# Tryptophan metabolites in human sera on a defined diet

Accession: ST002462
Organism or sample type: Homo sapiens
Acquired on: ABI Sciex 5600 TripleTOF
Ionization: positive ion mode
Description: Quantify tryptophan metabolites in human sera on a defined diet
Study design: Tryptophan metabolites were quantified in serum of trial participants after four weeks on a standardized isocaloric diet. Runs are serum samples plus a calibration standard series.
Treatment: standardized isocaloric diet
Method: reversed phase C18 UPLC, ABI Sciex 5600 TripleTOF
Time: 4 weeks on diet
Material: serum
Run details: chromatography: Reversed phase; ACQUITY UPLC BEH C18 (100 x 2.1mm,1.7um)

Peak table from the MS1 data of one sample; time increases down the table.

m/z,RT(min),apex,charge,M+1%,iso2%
277.248,18.98,1.1e2,-,-,-
297.279,18.98,9.6e1,-,-,-
373.316,18.98,9.6e1,-,-,-
420.806,18.98,9.6e1,-,-,-
372.142,18.98,9.5e1,-,-,-
181.104,18.98,9.2e1,-,-,-
220.206,18.98,8.8e1,-,-,-
284.328,18.98,7.3e1,-,-,-
309.240,18.98,6.6e1,-,-,-
406.797,18.98,6.3e1,-,-,-
390.819,19.01,5.3e2,-,-,-
199.115,19.01,1.1e2,-,-,-
415.827,19.01,1.1e2,-,-,-
488.424,19.01,8.3e1,-,-,-
186.077,19.05,6.5e2,1,12,-
379.289,19.05,6.0e2,2,60,-
410.812,19.05,5.3e2,2,58,-
217.128,19.05,4.6e2,-,-,-
397.802,19.05,4.2e2,2,67,-
445.371,19.05,3.8e2,-,-,-
367.355,19.05,3.4e2,-,-,-
410.307,19.05,3.3e2,-,-,-
449.416,19.05,3.2e2,-,-,-
447.438,19.05,3.2e2,-,-,-
236.194,19.05,3.1e2,-,-,-
362.814,19.05,3.0e2,-,-,-
372.797,19.05,2.9e2,-,-,-
395.377,19.05,2.8e2,-,-,-
235.194,19.05,2.8e2,-,-,-
363.309,19.05,2.7e2,-,-,-
350.336,19.05,2.4e2,-,-,-
241.129,19.05,2.3e2,-,-,-
372.299,19.05,2.3e2,-,-,-
336.169,19.05,2.1e2,-,-,-
295.189,19.05,2.0e2,-,-,-
205.105,19.05,1.9e2,-,-,-
317.145,19.05,1.9e2,-,-,-
317.261,19.05,1.9e2,-,-,-
251.154,19.05,1.8e2,-,-,-
386.806,19.05,1.8e2,-,-,-
422.815,19.05,1.8e2,2,60,-
239.264,19.05,1.4e2,-,-,-
304.253,19.05,1.4e2,-,-,-
397.380,19.05,1.4e2,-,-,-
273.198,19.05,1.2e2,-,-,-
153.106,19.05,1.1e2,-,-,-
84.051,19.05,1.1e2,-,-,-
213.132,19.05,1.0e2,-,-,-
111.127,19.05,9.9e1,-,-,-
97.109,19.05,9.2e1,-,-,-
107.095,19.05,9.1e1,-,-,-
267.152,19.05,8.6e1,-,-,-
211.190,19.05,8.5e1,-,-,-
392.303,19.05,8.1e1,-,-,-
179.125,19.05,7.8e1,-,-,-
138.142,19.05,7.5e1,-,-,-
209.102,19.05,6.8e1,-,-,-
145.968,19.05,5.7e1,-,-,-
351.326,19.09,6.5e2,2,49,-
362.312,19.09,3.6e2,-,-,-
408.357,19.09,3.0e2,-,-,-
385.329,19.09,2.8e2,2,53,-
226.205,19.09,2.6e2,-,-,-
345.252,19.09,1.6e2,-,-,-
261.159,19.09,1.6e2,-,-,-
314.285,19.09,1.4e2,-,-,-
321.291,19.09,9.3e1,-,-,-
268.135,19.09,8.1e1,-,-,-
197.102,19.09,4.9e1,-,-,-
88.118,19.09,4.3e1,-,-,-
262.283,19.13,7.2e2,1,21,-
228.221,19.13,5.8e2,1,14,-
489.418,19.13,5.7e2,-,-,-
403.828,19.13,5.6e2,-,-,-
114.101,19.13,4.9e2,1,13,-
205.108,19.13,4.9e2,-,-,-
283.207,19.13,4.1e2,-,-,-
409.802,19.13,3.8e2,-,-,-
315.213,19.13,3.7e2,-,-,-
424.322,19.13,3.6e2,-,-,-
349.225,19.13,3.5e2,-,-,-
419.811,19.13,2.9e2,-,-,-
182.981,19.13,2.7e2,-,-,-
203.200,19.13,2.0e2,-,-,-
223.191,19.13,1.9e2,-,-,-
417.822,19.13,1.9e2,-,-,-
316.254,19.13,1.7e2,-,-,-
175.164,19.13,1.6e2,-,-,-
101.972,19.13,1.4e2,-,-,-
97.961,19.13,1.4e2,-,-,-
144.010,19.13,1.4e2,-,-,-
170.111,19.13,9.2e1,-,-,-
329.274,19.13,8.5e1,-,-,-
300.264,19.13,8.1e1,-,-,-
423.822,19.17,3.5e2,-,-,-
380.289,19.17,2.6e2,-,-,-
256.293,19.17,1.7e2,-,-,-
413.818,19.17,1.4e2,-,-,-
419.307,19.17,9.6e1,-,-,-
207.196,19.17,5.8e1,-,-,-
383.289,19.17,4.6e1,-,-,-
377.787,19.21,3.2e2,2,46,-
385.801,19.21,2.2e2,-,-,-
341.741,19.21,1.1e2,-,-,-
343.245,19.21,8.3e1,-,-,-
215.147,19.21,8.1e1,-,-,-
327.117,19.21,7.8e1,-,-,-
257.165,19.21,7.3e1,-,-,-
255.260,19.21,6.9e1,-,-,-
126.972,19.32,2.4e2,-,-,-
140.082,19.32,1.2e2,-,-,-
108.970,19.32,1.1e2,-,-,-
125.976,19.32,8.4e1,-,-,-
123.107,19.32,5.9e1,-,-,-
229.166,19.32,5.7e1,-,-,-
102.962,19.32,4.1e1,-,-,-
193.143,19.36,1.1e2,-,-,-
295.187,19.36,7.6e1,-,-,-
167.124,19.36,6.6e1,-,-,-
121.038,19.36,5.2e1,-,-,-
156.116,19.36,4.6e1,-,-,-
200.093,19.36,3.6e1,-,-,-
145.049,19.40,1.1e2,-,-,-
138.985,19.40,1.1e2,-,-,-
144.995,19.40,7.6e1,-,-,-
245.110,19.40,6.3e1,-,-,-
111.090,19.40,6.2e1,-,-,-
88.020,19.40,5.1e1,-,-,-
86.104,19.40,3.0e1,-,-,-
171.117,19.44,1.3e2,-,-,-
132.016,19.47,2.9e2,-,-,-
186.004,19.51,2.4e2,-,-,-
111.975,19.63,7.6e1,-,-,-
138.070,19.63,2.9e1,-,-,-
180.008,19.67,1.3e2,-,-,-
175.034,19.70,3.6e1,-,-,-
371.361,19.74,2.9e2,-,-,-
149.106,19.74,2.8e2,-,-,-
205.108,19.74,2.7e2,-,-,-
465.502,19.74,2.6e2,-,-,-
147.037,19.74,2.3e2,-,-,-
219.920,19.74,2.2e2,-,-,-
125.997,19.74,2.0e2,-,-,-
270.310,19.74,1.7e2,-,-,-
163.956,19.74,1.4e2,-,-,-
179.123,19.74,1.4e2,-,-,-
68.998,19.74,1.2e2,-,-,-
182.004,19.74,1.1e2,-,-,-
155.017,19.74,1.1e2,-,-,-
237.965,19.74,7.8e1,-,-,-
188.957,19.74,7.8e1,-,-,-
185.905,19.74,7.7e1,-,-,-
172.880,19.74,7.4e1,-,-,-
226.933,19.74,5.1e1,-,-,-
197.174,19.74,4.8e1,-,-,-
163.092,19.74,4.3e1,-,-,-
75.049,19.74,3.9e1,-,-,-
213.945,19.90,2.3e2,-,-,-
193.144,19.90,1.6e2,-,-,-
111.054,19.90,1.4e2,-,-,-
149.970,19.90,9.5e1,-,-,-
